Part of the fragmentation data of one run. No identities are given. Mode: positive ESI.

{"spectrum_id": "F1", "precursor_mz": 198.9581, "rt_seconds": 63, "peak_list": [[112.954, 268], [114.957, 303], [116.934, 339], [120.949, 285], [134.942, 401], [138.950, 830], [139.954, 330], [140.959, 285], [146.969, 883], [147.965, 392], [152.955, 259], [156.962, 999], [158.963, 392], [174.973, 892]]}

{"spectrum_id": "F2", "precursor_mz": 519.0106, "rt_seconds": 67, "peak_list": [[177.151, 252], [321.966, 220], [335.133, 269], [360.035, 351], [404.482, 296], [424.475, 318], [442.482, 241], [442.522, 313], [451.492, 999], [466.426, 263], [479.855, 220], [481.466, 220], [498.982, 318], [508.012, 247]]}

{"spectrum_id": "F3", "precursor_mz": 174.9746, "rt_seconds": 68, "peak_list": [[88.981, 265], [94.998, 192], [98.970, 192], [106.960, 265], [112.960, 237], [120.962, 282], [134.942, 243], [138.887, 254], [138.954, 999], [139.956, 265], [142.986, 254], [154.958, 226], [156.960, 226], [174.976, 418]]}

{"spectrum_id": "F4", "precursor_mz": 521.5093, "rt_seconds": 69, "peak_list": [[424.473, 368], [433.472, 400], [433.497, 408], [442.479, 431], [442.498, 456], [442.506, 431], [451.491, 775], [451.994, 376], [461.813, 376], [489.491, 567], [498.498, 999], [499.011, 392], [507.498, 408], [507.991, 655]]}

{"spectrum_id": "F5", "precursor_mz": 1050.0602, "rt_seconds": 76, "peak_list": [[127.068, 239], [129.055, 999], [130.056, 303], [370.959, 251], [840.528, 200], [854.574, 251], [871.148, 226], [924.517, 219], [944.024, 219], [945.030, 180], [986.743, 174], [1006.960, 245], [1012.062, 258], [1045.544, 245]]}

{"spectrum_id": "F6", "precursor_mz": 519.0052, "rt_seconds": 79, "peak_list": [[133.007, 444], [378.696, 462], [395.481, 740], [404.486, 453], [424.978, 490], [433.484, 490], [442.486, 999], [443.520, 555], [447.456, 555], [451.495, 611], [487.880, 453], [498.488, 574], [507.493, 777], [507.998, 444]]}

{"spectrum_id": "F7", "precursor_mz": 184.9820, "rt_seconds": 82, "peak_list": [[88.955, 914], [97.961, 359], [98.963, 444], [100.962, 384], [106.966, 393], [117.964, 410], [118.972, 384], [124.972, 999], [126.960, 333], [127.971, 350], [138.962, 401], [158.965, 350], [174.974, 324], [182.981, 341]]}

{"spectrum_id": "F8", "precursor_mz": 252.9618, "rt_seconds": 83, "peak_list": [[105.073, 433], [131.086, 424], [138.969, 495], [144.964, 477], [166.099, 389], [176.902, 380], [180.924, 389], [186.911, 486], [198.930, 999], [199.961, 442], [216.962, 433], [234.947, 628], [234.983, 416], [236.946, 380]]}

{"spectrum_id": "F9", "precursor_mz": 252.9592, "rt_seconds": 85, "peak_list": [[115.966, 327], [134.042, 437], [140.985, 319], [170.003, 302], [199.927, 529], [200.950, 537], [211.021, 378], [216.872, 361], [216.939, 999], [217.944, 411], [218.941, 319], [234.950, 613], [235.957, 311], [236.943, 411]]}

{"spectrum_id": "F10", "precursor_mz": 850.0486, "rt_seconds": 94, "peak_list": [[480.828, 81], [512.850, 123], [543.957, 98], [644.718, 70], [687.643, 92], [766.951, 98], [775.286, 92], [775.757, 87], [792.644, 78], [808.005, 999], [808.997, 352], [815.012, 75], [847.965, 75], [850.046, 220]]}

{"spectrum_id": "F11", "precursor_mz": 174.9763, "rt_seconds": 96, "peak_list": [[106.990, 241], [116.932, 217], [120.951, 199], [128.059, 217], [128.950, 241], [136.938, 235], [138.952, 999], [140.948, 283], [144.083, 223], [152.950, 241], [156.961, 470], [158.972, 229], [167.039, 223], [174.973, 722]]}

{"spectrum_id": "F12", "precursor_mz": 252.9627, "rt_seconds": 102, "peak_list": [[105.069, 352], [118.948, 254], [138.962, 295], [140.112, 410], [159.118, 344], [184.976, 311], [198.928, 631], [199.930, 295], [202.057, 459], [206.009, 246], [216.934, 311], [217.941, 377], [234.949, 999], [236.943, 270]]}

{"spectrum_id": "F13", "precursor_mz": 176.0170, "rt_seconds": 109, "peak_list": [[92.956, 577], [97.939, 492], [100.954, 549], [106.995, 774], [120.953, 577], [131.015, 689], [132.995, 591], [133.979, 535], [137.976, 689], [138.953, 999], [141.020, 549], [150.965, 633], [156.963, 858], [158.968, 689]]}

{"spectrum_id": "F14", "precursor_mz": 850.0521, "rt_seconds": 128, "peak_list": [[313.121, 183], [351.319, 225], [500.993, 277], [540.620, 251], [726.603, 162], [760.439, 293], [779.892, 194], [795.791, 241], [808.000, 999], [808.100, 162], [809.007, 162], [810.020, 272], [839.905, 288], [847.936, 178]]}

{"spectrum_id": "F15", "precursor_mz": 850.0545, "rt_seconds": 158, "peak_list": [[446.148, 159], [621.805, 179], [703.744, 130], [704.694, 171], [740.814, 122], [745.671, 122], [782.245, 143], [807.996, 999], [808.092, 294], [808.986, 342], [809.998, 130], [812.349, 122], [814.081, 126], [850.047, 122]]}

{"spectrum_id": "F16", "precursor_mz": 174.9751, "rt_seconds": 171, "peak_list": [[88.957, 454], [94.897, 354], [116.931, 554], [118.902, 372], [120.939, 636], [122.039, 372], [122.951, 300], [125.081, 400], [134.944, 427], [138.953, 999], [139.949, 336], [156.961, 963], [157.957, 300], [174.973, 926]]}

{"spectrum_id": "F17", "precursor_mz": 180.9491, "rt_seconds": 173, "peak_list": [[94.959, 270], [97.968, 999], [98.972, 405], [116.978, 405], [118.946, 306], [123.070, 288], [127.048, 369], [140.954, 360], [140.978, 252], [141.961, 378], [146.960, 306], [158.987, 486], [164.965, 252], [174.964, 333]]}

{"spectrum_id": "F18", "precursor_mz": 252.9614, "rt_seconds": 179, "peak_list": [[181.921, 328], [182.981, 344], [191.910, 352], [198.929, 999], [200.930, 368], [208.927, 384], [210.894, 376], [216.945, 751], [234.954, 583], [235.951, 400], [235.982, 344], [236.067, 376], [236.958, 360], [252.965, 583]]}

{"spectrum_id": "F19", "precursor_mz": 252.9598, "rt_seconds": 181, "peak_list": [[124.961, 321], [138.974, 365], [142.005, 460], [150.948, 330], [157.048, 365], [158.929, 382], [174.985, 321], [189.916, 452], [198.931, 608], [216.919, 348], [216.940, 999], [234.948, 652], [236.955, 504], [252.959, 608]]}

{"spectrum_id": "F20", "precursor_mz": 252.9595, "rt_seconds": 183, "peak_list": [[116.927, 204], [117.979, 241], [133.011, 183], [140.916, 230], [165.899, 188], [192.934, 230], [198.930, 999], [200.919, 277], [216.941, 382], [218.882, 230], [221.916, 204], [234.952, 544], [235.947, 220], [236.953, 230]]}

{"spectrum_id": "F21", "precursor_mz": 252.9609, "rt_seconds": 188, "peak_list": [[107.086, 428], [151.007, 437], [183.913, 327], [184.964, 361], [193.097, 369], [198.930, 831], [203.912, 353], [212.936, 453], [212.957, 311], [216.942, 529], [217.941, 378], [218.935, 395], [225.964, 361], [234.951, 999]]}

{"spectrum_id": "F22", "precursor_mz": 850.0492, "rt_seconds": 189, "peak_list": [[373.108, 114], [375.068, 110], [524.759, 160], [637.472, 118], [645.719, 194], [706.164, 236], [754.326, 135], [773.890, 101], [774.011, 139], [805.426, 101], [807.999, 999], [809.005, 202], [809.991, 169], [847.941, 110]]}

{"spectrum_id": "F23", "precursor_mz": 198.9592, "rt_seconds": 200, "peak_list": [[81.871, 344], [105.071, 403], [114.957, 378], [116.931, 453], [120.955, 327], [121.952, 437], [125.036, 411], [138.950, 999], [145.100, 395], [153.963, 395], [157.967, 336], [163.967, 462], [185.051, 361], [194.913, 420]]}

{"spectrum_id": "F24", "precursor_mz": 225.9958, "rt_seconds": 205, "peak_list": [[118.967, 473], [120.949, 287], [122.098, 257], [126.960, 263], [138.910, 257], [138.966, 999], [140.965, 239], [153.923, 263], [157.940, 239], [166.957, 239], [179.906, 269], [182.983, 245], [184.967, 257], [200.944, 239]]}

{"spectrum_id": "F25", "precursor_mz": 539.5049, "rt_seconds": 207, "peak_list": [[384.914, 281], [386.474, 352], [424.481, 428], [451.485, 252], [457.856, 238], [480.484, 309], [480.557, 238], [480.976, 309], [480.984, 314], [492.348, 281], [498.489, 999], [507.496, 728], [507.991, 395], [509.978, 281]]}

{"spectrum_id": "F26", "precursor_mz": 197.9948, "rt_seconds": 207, "peak_list": [[106.994, 270], [113.013, 309], [118.952, 309], [120.956, 506], [122.949, 473], [134.943, 361], [138.961, 559], [138.983, 421], [156.965, 572], [157.960, 309], [174.978, 289], [175.987, 270], [176.983, 999], [182.921, 263]]}

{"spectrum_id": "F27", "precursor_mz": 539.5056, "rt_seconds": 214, "peak_list": [[321.969, 661], [368.976, 636], [382.914, 519], [395.485, 999], [403.886, 454], [424.481, 441], [428.827, 597], [435.874, 545], [442.488, 532], [443.491, 454], [451.490, 454], [463.508, 610], [474.386, 454], [480.496, 753]]}

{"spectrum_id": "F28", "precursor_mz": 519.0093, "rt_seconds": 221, "peak_list": [[344.788, 443], [385.833, 346], [386.477, 676], [416.486, 376], [425.039, 458], [432.854, 368], [442.985, 706], [451.492, 458], [452.006, 360], [479.158, 390], [480.473, 406], [498.487, 999], [498.989, 691], [507.492, 909]]}

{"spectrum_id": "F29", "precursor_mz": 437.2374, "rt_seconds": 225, "peak_list": [[212.864, 214], [259.873, 169], [299.887, 249], [304.927, 169], [317.194, 144], [321.102, 194], [331.083, 174], [333.041, 134], [340.903, 159], [342.846, 164], [361.286, 159], [362.323, 124], [395.205, 224], [437.236, 999]]}

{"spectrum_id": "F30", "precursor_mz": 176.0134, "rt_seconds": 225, "peak_list": [[97.961, 400], [100.994, 324], [115.971, 400], [116.931, 448], [116.974, 310], [120.950, 338], [122.950, 282], [134.935, 200], [138.953, 668], [139.951, 324], [140.964, 324], [154.977, 179], [156.962, 999]]}

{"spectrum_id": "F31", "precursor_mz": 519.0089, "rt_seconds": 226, "peak_list": [[95.017, 410], [264.832, 365], [376.376, 388], [390.015, 388], [395.485, 872], [424.471, 708], [451.493, 962], [480.475, 425], [489.491, 388], [489.596, 425], [498.492, 858], [498.999, 567], [507.498, 999], [507.999, 395]]}

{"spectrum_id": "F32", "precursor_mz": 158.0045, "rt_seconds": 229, "peak_list": [[97.958, 635], [100.074, 394], [106.964, 423], [106.991, 401], [115.971, 999], [116.933, 335], [116.980, 270], [124.972, 416], [133.982, 423], [134.942, 262], [134.988, 299], [143.050, 255], [152.952, 284], [156.142, 277]]}

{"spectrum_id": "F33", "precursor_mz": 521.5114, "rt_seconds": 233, "peak_list": [[395.482, 999], [395.987, 442], [442.491, 909], [442.981, 426], [443.516, 434], [451.486, 590], [452.488, 418], [480.473, 745], [480.999, 483], [498.493, 893], [498.974, 434], [507.500, 704], [508.020, 516], [509.021, 500]]}

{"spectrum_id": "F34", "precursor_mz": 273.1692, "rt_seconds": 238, "peak_list": [[101.954, 310], [110.917, 394], [156.891, 295], [158.100, 439], [161.970, 333], [178.938, 356], [184.112, 999], [185.118, 833], [186.133, 613], [198.132, 386], [214.126, 386], [230.894, 356], [242.936, 515], [251.924, 371]]}

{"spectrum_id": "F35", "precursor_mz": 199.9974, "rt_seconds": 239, "peak_list": [[96.941, 228], [106.087, 239], [106.942, 239], [116.985, 300], [120.952, 427], [122.952, 244], [123.948, 272], [138.950, 439], [140.956, 339], [148.966, 316], [156.963, 999], [158.967, 450], [168.966, 233], [176.985, 228]]}

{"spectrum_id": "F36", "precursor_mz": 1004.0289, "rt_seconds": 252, "peak_list": [[245.081, 354], [453.344, 300], [659.692, 318], [660.802, 336], [665.302, 345], [757.297, 310], [787.916, 310], [792.762, 362], [828.557, 318], [863.650, 248], [897.174, 256], [922.037, 310], [936.020, 265], [943.976, 999]]}

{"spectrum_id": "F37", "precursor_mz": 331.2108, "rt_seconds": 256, "peak_list": [[99.047, 181], [111.075, 158], [121.108, 161], [130.069, 219], [138.913, 169], [143.954, 177], [172.951, 165], [220.933, 169], [233.916, 165], [239.936, 169], [269.928, 234], [290.895, 165], [329.195, 173], [331.208, 999]]}

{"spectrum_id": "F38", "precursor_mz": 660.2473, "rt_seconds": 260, "peak_list": [[183.072, 377], [288.926, 394], [313.212, 324], [338.146, 368], [339.149, 342], [410.892, 412], [463.135, 333], [484.216, 430], [502.910, 315], [510.742, 342], [513.228, 394], [557.202, 999], [617.920, 315], [660.249, 596]]}

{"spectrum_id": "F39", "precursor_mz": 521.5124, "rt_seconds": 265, "peak_list": [[395.482, 844], [395.969, 490], [433.488, 599], [442.485, 772], [443.499, 463], [447.747, 509], [451.490, 536], [480.464, 954], [480.991, 545], [482.483, 481], [489.001, 463], [498.492, 999], [499.002, 826], [507.501, 818]]}

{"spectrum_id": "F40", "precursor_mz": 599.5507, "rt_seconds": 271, "peak_list": [[140.140, 218], [220.921, 164], [223.994, 151], [374.289, 173], [382.198, 160], [480.483, 191], [483.248, 195], [486.425, 151], [487.423, 195], [488.429, 151], [493.408, 195], [500.365, 253], [540.453, 160], [599.550, 999]]}

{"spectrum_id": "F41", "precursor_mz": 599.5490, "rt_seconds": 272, "peak_list": [[145.943, 379], [349.300, 444], [411.804, 333], [428.027, 361], [454.816, 370], [456.035, 444], [460.427, 435], [470.808, 389], [476.812, 342], [488.517, 481], [489.433, 379], [517.738, 342], [544.937, 490], [599.549, 999]]}

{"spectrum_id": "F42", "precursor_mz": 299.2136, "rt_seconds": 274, "peak_list": [[91.060, 266], [121.106, 181], [155.022, 195], [159.030, 195], [159.083, 188], [171.125, 280], [184.111, 719], [185.119, 305], [226.163, 188], [238.102, 184], [240.177, 223], [244.132, 220], [254.190, 241], [299.211, 999]]}

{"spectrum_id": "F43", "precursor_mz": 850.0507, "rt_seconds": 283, "peak_list": [[303.930, 197], [308.898, 140], [433.202, 169], [553.060, 148], [560.862, 230], [618.841, 251], [659.380, 156], [711.255, 123], [757.034, 136], [760.148, 218], [808.002, 999], [808.847, 136], [809.008, 263], [850.061, 181]]}

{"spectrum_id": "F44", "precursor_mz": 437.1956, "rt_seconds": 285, "peak_list": [[250.186, 400], [253.002, 272], [260.053, 280], [274.865, 400], [275.975, 464], [300.905, 384], [310.969, 272], [322.880, 408], [323.188, 296], [355.397, 304], [364.212, 352], [368.887, 272], [373.273, 272], [437.196, 999]]}

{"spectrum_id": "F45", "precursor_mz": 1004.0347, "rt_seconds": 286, "peak_list": [[153.056, 339], [363.293, 304], [365.101, 261], [623.856, 339], [686.683, 321], [781.054, 287], [794.152, 313], [810.540, 348], [833.198, 417], [849.002, 252], [921.988, 252], [943.987, 999], [944.984, 530], [949.396, 339]]}

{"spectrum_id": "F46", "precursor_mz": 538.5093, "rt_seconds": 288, "peak_list": [[234.099, 960], [262.251, 826], [264.194, 826], [293.177, 941], [312.181, 807], [348.991, 845], [386.987, 903], [390.817, 941], [391.250, 845], [397.833, 999], [409.980, 826], [442.473, 960], [480.518, 864], [498.481, 922]]}

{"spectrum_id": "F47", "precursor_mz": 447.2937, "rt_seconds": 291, "peak_list": [[129.054, 107], [164.924, 104], [184.097, 93], [209.131, 130], [223.143, 107], [229.164, 150], [235.145, 93], [250.139, 95], [291.095, 95], [306.897, 102], [342.894, 109], [353.269, 138], [403.206, 97], [447.293, 999]]}

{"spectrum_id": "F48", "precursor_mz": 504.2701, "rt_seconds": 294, "peak_list": [[251.125, 908], [300.891, 672], [306.834, 763], [320.906, 745], [330.380, 781], [333.165, 672], [374.983, 709], [381.031, 672], [393.300, 800], [399.848, 763], [408.233, 999], [424.982, 727], [437.176, 817], [487.260, 854]]}

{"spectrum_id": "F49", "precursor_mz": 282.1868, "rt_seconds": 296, "peak_list": [[95.087, 178], [117.964, 217], [156.941, 204], [160.910, 269], [171.976, 191], [184.114, 999], [185.128, 334], [186.122, 209], [186.949, 291], [209.137, 217], [212.214, 187], [213.142, 187], [251.191, 204], [259.130, 226]]}

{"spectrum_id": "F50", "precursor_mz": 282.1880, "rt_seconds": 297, "peak_list": [[90.873, 284], [106.962, 278], [133.064, 260], [135.051, 313], [175.998, 266], [184.113, 999], [185.114, 278], [197.984, 325], [202.069, 272], [210.123, 296], [210.146, 307], [213.147, 296], [219.085, 349], [230.909, 325]]}

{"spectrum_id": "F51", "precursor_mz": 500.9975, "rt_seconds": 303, "peak_list": [[117.092, 634], [155.099, 714], [181.093, 761], [184.081, 714], [201.057, 714], [251.093, 634], [374.910, 682], [388.343, 729], [395.082, 999], [396.865, 619], [403.142, 634], [407.024, 761], [444.820, 809], [448.181, 809]]}

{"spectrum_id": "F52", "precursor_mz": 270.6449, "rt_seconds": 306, "peak_list": [[48.036, 548], [121.102, 559], [171.115, 612], [176.100, 612], [217.104, 559], [222.127, 559], [223.077, 601], [227.135, 526], [232.928, 537], [235.129, 999], [243.929, 537], [259.931, 559], [264.139, 559], [269.123, 526]]}

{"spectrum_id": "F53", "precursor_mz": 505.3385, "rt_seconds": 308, "peak_list": [[105.071, 95], [164.924, 80], [244.191, 86], [292.822, 91], [350.342, 86], [354.134, 86], [359.159, 86], [367.868, 86], [383.677, 133], [383.876, 82], [389.261, 126], [429.243, 82], [447.839, 114], [505.333, 999]]}

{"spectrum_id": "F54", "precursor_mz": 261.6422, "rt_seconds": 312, "peak_list": [[105.069, 714], [111.066, 698], [165.976, 666], [188.900, 714], [194.108, 698], [197.145, 999], [205.127, 682], [223.154, 777], [226.116, 761], [228.117, 872], [235.059, 698], [236.278, 777], [245.134, 714], [253.144, 856]]}

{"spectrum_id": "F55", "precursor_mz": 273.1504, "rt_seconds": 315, "peak_list": [[106.048, 402], [107.086, 703], [113.988, 544], [185.073, 313], [190.078, 473], [204.128, 337], [222.132, 544], [226.121, 325], [229.813, 325], [235.123, 958], [244.135, 999], [251.093, 431], [253.139, 922]]}

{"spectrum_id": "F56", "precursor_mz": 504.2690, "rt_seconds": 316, "peak_list": [[145.103, 217], [153.085, 174], [197.108, 169], [228.054, 187], [251.197, 178], [256.133, 191], [411.234, 230], [420.354, 204], [435.164, 178], [454.133, 169], [486.254, 239], [487.250, 169], [502.458, 213], [504.264, 999]]}

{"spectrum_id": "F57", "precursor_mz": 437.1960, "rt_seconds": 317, "peak_list": [[128.986, 120], [148.083, 148], [195.077, 114], [196.952, 108], [205.094, 157], [233.092, 122], [291.883, 111], [303.116, 108], [306.130, 111], [335.869, 102], [387.978, 111], [401.206, 105], [434.280, 111], [437.195, 999]]}

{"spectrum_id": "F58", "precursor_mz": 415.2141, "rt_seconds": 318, "peak_list": [[111.043, 196], [117.067, 205], [119.086, 999], [120.090, 172], [163.867, 196], [165.052, 177], [165.088, 210], [251.895, 191], [259.155, 172], [276.273, 186], [307.036, 182], [314.845, 205], [321.370, 215], [362.873, 182]]}

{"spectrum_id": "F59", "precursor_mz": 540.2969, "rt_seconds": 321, "peak_list": [[119.089, 335], [144.074, 245], [151.082, 240], [213.931, 236], [239.092, 236], [245.967, 240], [262.252, 999], [264.257, 254], [281.044, 236], [323.017, 259], [395.487, 471], [404.494, 254], [481.478, 245], [507.505, 306]]}

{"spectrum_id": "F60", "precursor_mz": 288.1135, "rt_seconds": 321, "peak_list": [[121.969, 293], [132.092, 293], [140.109, 321], [142.121, 391], [145.098, 307], [163.010, 307], [183.070, 999], [185.989, 321], [201.080, 587], [218.185, 307], [219.090, 419], [220.091, 370], [237.102, 300], [284.192, 300]]}

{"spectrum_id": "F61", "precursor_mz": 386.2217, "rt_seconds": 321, "peak_list": [[136.933, 259], [137.096, 214], [145.098, 219], [176.103, 234], [177.114, 249], [183.068, 428], [189.097, 229], [201.083, 999], [219.086, 204], [237.096, 209], [271.156, 219], [309.150, 253], [326.068, 209], [375.187, 214]]}

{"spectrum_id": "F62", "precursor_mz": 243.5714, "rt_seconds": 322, "peak_list": [[66.986, 280], [97.063, 372], [97.991, 305], [123.008, 292], [128.106, 256], [137.063, 274], [147.008, 262], [164.003, 250], [170.962, 274], [174.982, 250], [201.082, 999], [219.093, 372], [220.097, 268], [237.103, 634]]}

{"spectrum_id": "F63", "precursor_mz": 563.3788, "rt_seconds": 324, "peak_list": [[234.072, 87], [283.024, 175], [307.197, 83], [335.199, 83], [349.356, 98], [386.474, 85], [410.843, 117], [410.927, 96], [412.782, 96], [413.850, 90], [421.362, 109], [450.079, 87], [492.264, 96], [563.377, 999]]}

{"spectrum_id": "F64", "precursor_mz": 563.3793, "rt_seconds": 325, "peak_list": [[196.129, 74], [283.012, 220], [357.148, 80], [366.141, 80], [393.155, 65], [393.901, 69], [422.516, 96], [446.985, 72], [472.533, 68], [488.074, 72], [503.152, 72], [505.019, 69], [541.009, 68], [563.374, 999]]}

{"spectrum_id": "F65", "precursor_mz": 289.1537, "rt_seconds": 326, "peak_list": [[118.950, 426], [129.983, 416], [135.085, 407], [184.075, 462], [185.076, 398], [201.080, 999], [203.108, 546], [219.089, 675], [221.928, 398], [231.927, 370], [244.113, 370], [265.088, 407], [278.118, 370], [287.309, 759]]}

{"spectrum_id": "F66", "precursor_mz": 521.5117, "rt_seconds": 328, "peak_list": [[157.023, 472], [320.867, 472], [424.485, 999], [433.475, 454], [442.472, 481], [451.492, 944], [451.992, 518], [480.480, 636], [481.487, 518], [498.483, 463], [499.030, 581], [507.497, 490], [508.007, 463], [519.261, 527]]}

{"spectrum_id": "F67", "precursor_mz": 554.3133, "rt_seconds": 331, "peak_list": [[94.080, 390], [127.041, 308], [147.116, 330], [237.071, 376], [250.174, 308], [251.135, 323], [259.248, 533], [276.272, 999], [350.152, 458], [373.086, 323], [376.963, 338], [384.372, 406], [480.789, 330], [494.280, 308]]}

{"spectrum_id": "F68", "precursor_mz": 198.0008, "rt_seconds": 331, "peak_list": [[96.935, 408], [97.000, 417], [112.994, 443], [122.949, 469], [125.007, 443], [130.876, 556], [138.957, 443], [139.951, 617], [140.947, 408], [150.950, 495], [156.966, 999], [174.985, 669], [181.975, 434], [183.088, 426]]}

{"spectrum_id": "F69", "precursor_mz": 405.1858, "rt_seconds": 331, "peak_list": [[147.128, 292], [171.082, 268], [213.079, 286], [221.072, 268], [226.027, 274], [269.075, 299], [275.123, 347], [279.844, 292], [331.887, 274], [350.039, 999], [353.419, 299], [356.152, 268], [357.155, 280], [403.246, 463]]}

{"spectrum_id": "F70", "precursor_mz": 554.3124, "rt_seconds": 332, "peak_list": [[95.013, 345], [109.083, 394], [111.115, 317], [117.958, 324], [172.932, 317], [222.976, 338], [225.139, 387], [276.269, 999], [277.276, 535], [320.026, 310], [426.863, 359], [437.199, 359], [483.117, 331], [554.316, 317]]}

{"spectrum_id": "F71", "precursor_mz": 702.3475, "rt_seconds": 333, "peak_list": [[245.234, 202], [261.036, 243], [262.251, 797], [280.265, 208], [328.094, 254], [425.199, 208], [437.196, 999], [467.290, 237], [476.152, 248], [568.781, 318], [580.992, 202], [588.240, 208], [601.047, 214], [699.341, 341]]}

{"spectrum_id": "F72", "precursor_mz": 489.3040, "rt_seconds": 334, "peak_list": [[135.122, 210], [195.096, 265], [278.148, 270], [279.115, 210], [297.051, 225], [338.816, 210], [339.886, 230], [360.106, 240], [375.870, 225], [381.113, 250], [428.851, 235], [429.185, 215], [448.821, 205], [489.298, 999]]}

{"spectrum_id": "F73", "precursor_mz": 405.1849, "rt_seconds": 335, "peak_list": [[97.020, 168], [123.046, 139], [127.036, 134], [227.021, 149], [262.253, 484], [263.258, 314], [280.264, 204], [306.146, 172], [332.028, 335], [350.039, 999], [351.050, 285], [368.050, 429], [403.277, 156], [405.186, 132]]}

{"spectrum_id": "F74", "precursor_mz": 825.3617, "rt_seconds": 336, "peak_list": [[78.911, 490], [245.230, 453], [262.257, 740], [366.037, 999], [384.043, 647], [438.211, 435], [528.082, 620], [530.968, 379], [546.119, 444], [602.236, 435], [639.060, 389], [663.297, 490], [669.121, 407], [764.305, 500]]}

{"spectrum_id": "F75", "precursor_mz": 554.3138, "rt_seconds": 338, "peak_list": [[93.071, 317], [127.845, 275], [134.106, 263], [164.914, 311], [195.096, 245], [261.036, 263], [276.266, 999], [278.261, 341], [291.176, 281], [331.891, 245], [331.992, 281], [332.068, 245], [336.880, 287], [498.439, 329]]}

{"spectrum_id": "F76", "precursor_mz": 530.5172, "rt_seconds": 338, "peak_list": [[132.986, 737], [192.768, 999], [275.116, 770], [278.181, 835], [380.352, 720], [384.040, 704], [425.493, 819], [436.015, 704], [443.503, 704], [451.490, 737], [472.861, 802], [499.519, 786], [520.019, 835], [527.406, 720]]}

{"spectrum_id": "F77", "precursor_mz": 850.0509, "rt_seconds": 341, "peak_list": [[209.074, 188], [320.252, 183], [337.238, 223], [388.021, 178], [437.195, 435], [438.178, 277], [439.192, 257], [532.887, 188], [588.316, 198], [751.688, 213], [807.348, 228], [808.001, 999], [808.984, 208], [809.102, 317]]}

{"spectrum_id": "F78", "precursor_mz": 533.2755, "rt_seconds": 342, "peak_list": [[135.120, 477], [135.992, 700], [141.006, 511], [159.118, 500], [286.071, 999], [299.915, 500], [321.952, 555], [335.180, 489], [377.342, 489], [428.353, 511], [454.269, 466], [476.990, 489], [499.110, 566], [527.315, 500]]}

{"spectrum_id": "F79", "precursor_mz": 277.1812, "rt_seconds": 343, "peak_list": [[103.014, 267], [107.088, 356], [109.031, 388], [132.079, 267], [149.030, 293], [169.967, 318], [180.924, 312], [183.938, 293], [193.911, 344], [198.931, 465], [199.930, 305], [234.954, 999], [239.040, 267], [270.880, 280]]}

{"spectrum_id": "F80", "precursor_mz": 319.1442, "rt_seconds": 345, "peak_list": [[99.006, 333], [112.048, 340], [134.944, 305], [181.101, 333], [183.209, 369], [205.024, 326], [208.051, 383], [209.123, 326], [209.152, 999], [210.149, 354], [220.161, 361], [258.268, 347], [273.876, 333], [293.078, 319]]}

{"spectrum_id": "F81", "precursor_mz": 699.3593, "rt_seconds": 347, "peak_list": [[155.910, 170], [184.127, 210], [359.163, 182], [373.008, 174], [437.030, 218], [437.191, 793], [439.192, 174], [481.784, 182], [527.767, 186], [533.282, 279], [696.320, 461], [697.248, 210], [697.338, 356], [699.352, 999]]}

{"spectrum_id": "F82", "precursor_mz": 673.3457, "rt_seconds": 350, "peak_list": [[161.132, 532], [163.062, 368], [173.131, 309], [175.153, 559], [177.132, 322], [201.167, 335], [212.159, 315], [239.179, 342], [257.191, 999], [259.203, 381], [283.018, 322], [328.938, 348], [349.240, 302], [437.194, 920]]}

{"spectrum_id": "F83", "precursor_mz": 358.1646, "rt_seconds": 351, "peak_list": [[95.087, 377], [131.001, 784], [145.047, 392], [155.027, 466], [158.996, 377], [163.147, 466], [195.098, 385], [196.115, 385], [205.114, 377], [228.053, 437], [237.062, 548], [268.129, 414], [275.125, 999], [277.137, 659]]}

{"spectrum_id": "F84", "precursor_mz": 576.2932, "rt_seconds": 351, "peak_list": [[155.109, 121], [250.167, 121], [265.003, 130], [283.019, 999], [284.021, 257], [285.028, 110], [285.768, 115], [317.266, 159], [324.908, 127], [335.271, 133], [376.955, 176], [387.124, 170], [390.239, 115], [435.837, 121]]}

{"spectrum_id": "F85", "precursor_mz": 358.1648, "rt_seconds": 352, "peak_list": [[131.000, 575], [133.102, 301], [146.025, 324], [147.036, 608], [158.996, 793], [161.019, 312], [182.042, 312], [191.035, 290], [194.097, 809], [266.113, 301], [275.122, 999], [277.141, 519], [293.057, 524], [295.058, 290]]}

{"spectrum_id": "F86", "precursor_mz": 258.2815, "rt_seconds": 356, "peak_list": [[96.969, 446], [107.084, 495], [123.035, 582], [132.086, 475], [133.088, 999], [139.013, 495], [141.910, 495], [146.094, 727], [186.973, 446], [198.935, 456], [200.921, 495], [225.076, 466], [234.957, 854], [246.182, 495]]}

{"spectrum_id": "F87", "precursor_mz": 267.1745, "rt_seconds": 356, "peak_list": [[51.944, 483], [95.052, 339], [98.985, 999], [105.073, 364], [111.010, 330], [117.069, 372], [139.114, 406], [156.988, 356], [165.024, 339], [183.069, 423], [199.930, 347], [201.079, 398], [207.044, 347], [216.878, 356]]}

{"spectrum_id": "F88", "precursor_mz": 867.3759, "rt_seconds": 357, "peak_list": [[133.979, 215], [437.197, 154], [448.463, 261], [449.922, 168], [450.214, 149], [453.167, 999], [454.169, 285], [455.162, 215], [490.076, 196], [532.956, 187], [613.318, 191], [685.948, 159], [700.363, 177], [821.662, 177]]}

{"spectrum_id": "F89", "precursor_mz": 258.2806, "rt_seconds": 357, "peak_list": [[91.053, 435], [98.972, 393], [115.057, 478], [124.046, 444], [132.090, 418], [133.050, 452], [133.090, 999], [146.097, 410], [157.108, 393], [169.072, 452], [175.059, 589], [186.968, 401], [200.927, 393], [256.213, 401]]}

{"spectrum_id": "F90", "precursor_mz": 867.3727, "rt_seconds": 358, "peak_list": [[217.031, 133], [233.150, 117], [371.181, 106], [453.168, 999], [454.169, 245], [455.171, 136], [487.286, 128], [669.095, 95], [670.589, 106], [688.943, 114], [729.191, 112], [733.928, 117], [801.330, 114], [829.991, 98]]}

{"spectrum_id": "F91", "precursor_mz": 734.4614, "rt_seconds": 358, "peak_list": [[189.053, 197], [232.020, 202], [273.007, 217], [275.118, 252], [282.132, 187], [330.890, 207], [332.965, 222], [383.093, 207], [437.194, 999], [438.195, 535], [461.975, 212], [515.607, 217], [522.927, 207], [541.828, 202]]}

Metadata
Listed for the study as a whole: Acropora, Porites
Instrument: maXis
Study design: Coral holobionts on remote reef islands were sampled along transects across the interface with competing algae or other corals. Samples A to E run from coral, through the interaction zone, into the competitor. The study tests how self versus non-self interactions change the coral metabolome.
Transect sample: B
Setting: Flint island
Method: maXis qTOF positive mode
Extract: 70% methanol
Material: coral or algae tissue disc
Dataset: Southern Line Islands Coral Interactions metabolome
